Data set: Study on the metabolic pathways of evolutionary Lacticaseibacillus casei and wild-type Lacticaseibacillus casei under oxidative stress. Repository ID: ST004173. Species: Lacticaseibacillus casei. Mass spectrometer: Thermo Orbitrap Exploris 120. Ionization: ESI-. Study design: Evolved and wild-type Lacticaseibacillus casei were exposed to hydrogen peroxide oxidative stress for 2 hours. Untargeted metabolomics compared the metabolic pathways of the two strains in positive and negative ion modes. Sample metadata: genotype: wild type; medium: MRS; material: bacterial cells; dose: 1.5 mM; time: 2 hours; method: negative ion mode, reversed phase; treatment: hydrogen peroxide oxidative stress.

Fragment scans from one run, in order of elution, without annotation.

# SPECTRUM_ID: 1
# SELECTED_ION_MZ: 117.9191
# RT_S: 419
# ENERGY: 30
#m/z, Intensity
73.0297, 553
99.9260, 1125
100.9260, 1932
117.9192, 10000
//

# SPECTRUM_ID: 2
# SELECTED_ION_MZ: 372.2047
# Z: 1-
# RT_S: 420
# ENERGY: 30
#m/z, Intensity
57.5535, 6880
75.7983, 7236
100.9341, 7344
205.7851, 10000
313.0704, 8237
//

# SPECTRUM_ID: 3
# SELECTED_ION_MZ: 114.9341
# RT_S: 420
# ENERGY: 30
#m/z, Intensity
71.0138, 116
97.9314, 192
99.9258, 528
114.9341, 10000
//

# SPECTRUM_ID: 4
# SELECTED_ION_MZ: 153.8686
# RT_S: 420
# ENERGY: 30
#m/z, Intensity
42.9208, 128
51.0066, 156
88.0887, 147
153.8687, 10000
//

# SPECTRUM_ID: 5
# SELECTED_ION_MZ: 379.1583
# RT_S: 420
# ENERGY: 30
#m/z, Intensity
275.1503, 1439
333.2288, 10000
//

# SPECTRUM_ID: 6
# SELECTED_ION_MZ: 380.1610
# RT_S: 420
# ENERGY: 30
#m/z, Intensity
275.1505, 1732
276.1518, 1201
333.2286, 6567
334.2307, 10000
//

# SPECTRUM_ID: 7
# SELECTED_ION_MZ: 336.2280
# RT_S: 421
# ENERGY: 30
#m/z, Intensity
277.1491, 2366
278.1507, 5479
336.2297, 10000
//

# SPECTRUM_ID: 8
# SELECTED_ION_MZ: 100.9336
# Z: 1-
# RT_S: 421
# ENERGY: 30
#m/z, Intensity
99.9257, 109
100.9336, 10000
//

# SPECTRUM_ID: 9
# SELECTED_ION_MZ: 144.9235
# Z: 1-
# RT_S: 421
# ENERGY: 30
#m/z, Intensity
100.9336, 10000
//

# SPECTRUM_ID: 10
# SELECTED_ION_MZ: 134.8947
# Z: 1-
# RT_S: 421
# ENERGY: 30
#m/z, Intensity
117.9180, 82
134.8947, 10000
//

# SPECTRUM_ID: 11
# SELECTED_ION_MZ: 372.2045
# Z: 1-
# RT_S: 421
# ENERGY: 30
#m/z, Intensity
53.3696, 8511
106.9295, 8765
144.9241, 10000
//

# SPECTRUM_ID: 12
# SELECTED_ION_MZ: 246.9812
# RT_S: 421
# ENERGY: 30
#m/z, Intensity
130.9926, 7148
246.9811, 10000
//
